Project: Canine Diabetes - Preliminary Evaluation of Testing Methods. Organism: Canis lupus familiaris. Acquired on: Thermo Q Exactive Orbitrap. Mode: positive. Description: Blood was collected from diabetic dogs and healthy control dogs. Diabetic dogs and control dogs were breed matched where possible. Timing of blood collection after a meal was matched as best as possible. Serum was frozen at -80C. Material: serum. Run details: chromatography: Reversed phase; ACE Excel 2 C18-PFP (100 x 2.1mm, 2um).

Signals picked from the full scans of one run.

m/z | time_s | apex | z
226.1584 | 922 | 1.8e5 | 1
81.0447 | 923 | 3.7e5 | -
407.7470 | 924 | 2.8e5 | -
89.5066 | 924 | 4.0e5 | -
419.7470 | 924 | 2.9e5 | -
92.5031 | 924 | 2.7e5 | -
81.5203 | 924 | 2.3e5 | -
89.5066 | 925 | 4.1e5 | -
123.0792 | 926 | 2.1e5 | -
108.0683 | 926 | 2.0e5 | -
81.5204 | 926 | 1.9e5 | -
92.5031 | 926 | 2.6e5 | -
111.0537 | 927 | 1.7e5 | -
279.2311 | 927 | 8.1e5 | 1
81.0447 | 927 | 3.2e5 | -
335.1504 | 927 | 7.8e5 | 1
89.5066 | 927 | 4.5e5 | -
89.0081 | 928 | 4.2e5 | -
81.5204 | 928 | 2.1e5 | -
279.1583 | 928 | 1.7e5 | 1
787.6017 | 929 | 5.3e5 | -
110.0234 | 929 | 2.6e5 | -
109.0224 | 930 | 2.6e5 | -
92.5031 | 930 | 2.8e5 | -
89.5066 | 931 | 4.4e5 | -
91.0084 | 931 | 3.1e5 | -
113.0705 | 932 | 8.4e5 | -
92.5031 | 933 | 3.2e5 | -
89.5065 | 933 | 3.8e5 | -
81.5204 | 934 | 1.9e5 | -
89.0081 | 935 | 4.4e5 | -
89.5065 | 935 | 4.0e5 | -
89.0080 | 936 | 4.9e5 | -
91.0083 | 936 | 3.2e5 | -
81.0447 | 936 | 3.4e5 | -
856.5832 | 936 | 1.8e5 | -
89.5066 | 937 | 4.1e5 | -
70.9910 | 937 | 1.7e5 | -
87.0552 | 938 | 1.9e5 | -
81.5203 | 938 | 1.7e5 | -
91.0083 | 938 | 2.9e5 | -
92.5031 | 939 | 3.0e5 | -
91.0083 | 940 | 3.2e5 | -
554.1745 | 940 | 9.6e5 | 1
371.1000 | 940 | 3.2e5 | 1
519.1378 | 940 | 2.1e5 | 1
336.2767 | 942 | 4.7e5 | 1
89.0080 | 942 | 4.1e5 | -
81.5203 | 943 | 1.8e5 | -
92.5031 | 943 | 2.7e5 | -
329.2464 | 944 | 6.7e5 | 1
74.0600 | 944 | 4.7e5 | -
91.0083 | 944 | 3.3e5 | -
89.5066 | 944 | 3.8e5 | -
91.0082 | 944 | 3.5e5 | -
70.9909 | 945 | 1.9e5 | -
92.5031 | 945 | 2.9e5 | -
81.5203 | 945 | 1.9e5 | -
110.9895 | 945 | 3.0e5 | -
270.2781 | 946 | 1.8e5 | 1
87.0552 | 947 | 2.2e5 | -
81.5203 | 947 | 1.7e5 | -
92.5031 | 947 | 2.8e5 | -
336.7783 | 947 | 2.2e5 | -
690.5610 | 948 | 3.0e5 | 1
87.0916 | 948 | 1.8e5 | -
427.2439 | 948 | 4.0e5 | 1
367.1879 | 948 | 1.7e5 | -
127.1115 | 948 | 4.6e5 | -
422.2888 | 948 | 3.7e5 | 1
405.2622 | 948 | 2.7e5 | 1
89.5066 | 949 | 3.9e5 | -
345.2820 | 949 | 2.9e5 | -
436.2301 | 949 | 1.9e5 | -
689.5575 | 950 | 6.7e5 | -
103.0501 | 950 | 2.8e5 | -
128.0817 | 950 | 2.3e5 | -
81.5203 | 950 | 1.8e5 | -
89.0080 | 950 | 4.4e5 | -
91.0083 | 951 | 3.2e5 | -
81.5203 | 951 | 1.7e5 | -
400.3409 | 952 | 3.0e5 | -
70.9909 | 953 | 1.7e5 | -
89.0080 | 953 | 4.1e5 | -
435.2313 | 953 | 1.0e6 | -
100.0138 | 954 | 1.8e5 | -
89.0080 | 954 | 4.4e5 | 1
92.5031 | 954 | 3.1e5 | -
352.1768 | 955 | 2.7e5 | 1
89.5066 | 956 | 4.0e5 | -
91.0083 | 956 | 3.5e5 | -
89.5065 | 957 | 3.9e5 | -
113.0705 | 957 | 9.8e5 | -
140.0815 | 957 | 4.0e5 | -
123.0790 | 957 | 2.3e5 | -
305.2464 | 958 | 5.8e5 | 1
361.1658 | 958 | 4.1e5 | 1
74.0600 | 958 | 4.8e5 | -
81.5203 | 959 | 1.8e5 | -
70.9909 | 959 | 1.7e5 | -
256.2626 | 960 | 1.0e6 | 1
89.5066 | 960 | 3.9e5 | -
256.9151 | 960 | 2.0e5 | -
90.5043 | 961 | 4.0e5 | -
315.2520 | 961 | 5.0e5 | 1
87.0916 | 961 | 2.0e5 | -
89.0080 | 962 | 4.1e5 | -
91.0083 | 962 | 3.5e5 | -
81.5203 | 962 | 1.8e5 | -
89.0080 | 962 | 4.4e5 | -
110.9889 | 962 | 3.1e5 | -
92.5031 | 962 | 2.7e5 | -
269.2254 | 962 | 3.3e5 | -
109.0224 | 963 | 2.3e5 | -
426.3565 | 964 | 4.7e5 | 1
255.6445 | 964 | 2.5e5 | 2
89.5066 | 964 | 3.6e5 | -
282.2782 | 965 | 5.4e5 | 1
91.0083 | 965 | 3.6e5 | -
331.2625 | 967 | 2.1e5 | 1
92.5031 | 968 | 2.9e5 | -
127.1115 | 968 | 4.6e5 | -
89.0080 | 968 | 4.0e5 | -
81.5203 | 968 | 1.8e5 | -
81.0447 | 969 | 4.1e5 | -
91.0083 | 969 | 3.6e5 | -
284.9099 | 969 | 2.0e5 | -
89.5066 | 970 | 3.6e5 | -
89.0080 | 970 | 3.8e5 | -
110.9878 | 970 | 3.0e5 | -
87.0916 | 970 | 2.4e5 | -
91.0081 | 970 | 3.0e5 | -
91.0083 | 972 | 3.3e5 | -
89.0080 | 973 | 3.6e5 | -
452.2390 | 973 | 2.2e5 | 1
281.2466 | 973 | 4.2e5 | 1
70.9909 | 973 | 1.8e5 | -
804.5495 | 973 | 6.7e5 | 1
89.5066 | 973 | 3.4e5 | -
828.5498 | 973 | 3.1e5 | 1
781.5546 | 974 | 6.1e5 | -
92.5031 | 974 | 3.1e5 | -
91.0082 | 975 | 3.5e5 | -
89.5066 | 977 | 3.4e5 | -
89.0080 | 977 | 4.1e5 | -
81.0447 | 977 | 3.5e5 | -
89.0080 | 978 | 4.2e5 | -
89.5065 | 978 | 3.7e5 | -
81.5204 | 978 | 1.8e5 | -
91.0083 | 978 | 3.5e5 | -
89.5071 | 979 | 3.1e5 | -
87.0916 | 979 | 2.4e5 | -
123.0790 | 979 | 1.9e5 | -
110.0714 | 979 | 1.2e6 | 1
113.0705 | 979 | 1.1e6 | 1
103.0864 | 979 | 5.4e5 | 1
74.0600 | 979 | 4.8e5 | -
91.0083 | 979 | 3.4e5 | -
87.0553 | 979 | 2.5e5 | -
70.9910 | 979 | 2.0e5 | -
101.0344 | 979 | 1.8e5 | -
423.2501 | 980 | 4.1e5 | -
165.0906 | 980 | 2.9e5 | -
286.2281 | 980 | 3.0e5 | 1
89.0081 | 980 | 4.2e5 | -
89.5066 | 980 | 3.4e5 | -
81.5204 | 981 | 1.7e5 | -
128.1180 | 982 | 4.7e5 | -
122.0710 | 982 | 4.0e5 | -
126.1024 | 983 | 4.0e5 | -
89.5066 | 984 | 3.2e5 | -
91.0083 | 984 | 3.5e5 | -
89.0080 | 985 | 3.4e5 | -
100.5099 | 986 | 9.2e5 | -
89.5066 | 986 | 3.5e5 | -
74.0600 | 986 | 4.8e5 | -
89.5071 | 987 | 3.0e5 | -
92.5031 | 987 | 2.9e5 | -
109.0224 | 987 | 2.1e5 | -
70.9910 | 987 | 2.0e5 | -
110.9880 | 988 | 2.9e5 | -
99.0552 | 989 | 7.2e5 | -
81.0447 | 989 | 4.7e5 | -
91.0084 | 990 | 3.6e5 | -
768.5437 | 990 | 2.3e5 | -
91.5019 | 990 | 2.0e5 | -
81.5204 | 991 | 1.7e5 | -
118.0279 | 991 | 2.9e5 | -
92.5031 | 991 | 2.9e5 | -
89.5066 | 992 | 4.0e5 | -
91.0083 | 993 | 3.5e5 | -
81.5204 | 993 | 2.2e5 | -
768.5527 | 994 | 2.2e5 | 1
369.3504 | 994 | 4.3e5 | -
92.5031 | 994 | 2.9e5 | -
81.5203 | 995 | 1.7e5 | -
70.9910 | 995 | 1.7e5 | -
431.7471 | 995 | 2.3e5 | -
87.0916 | 995 | 1.8e5 | -
91.0083 | 996 | 3.6e5 | -
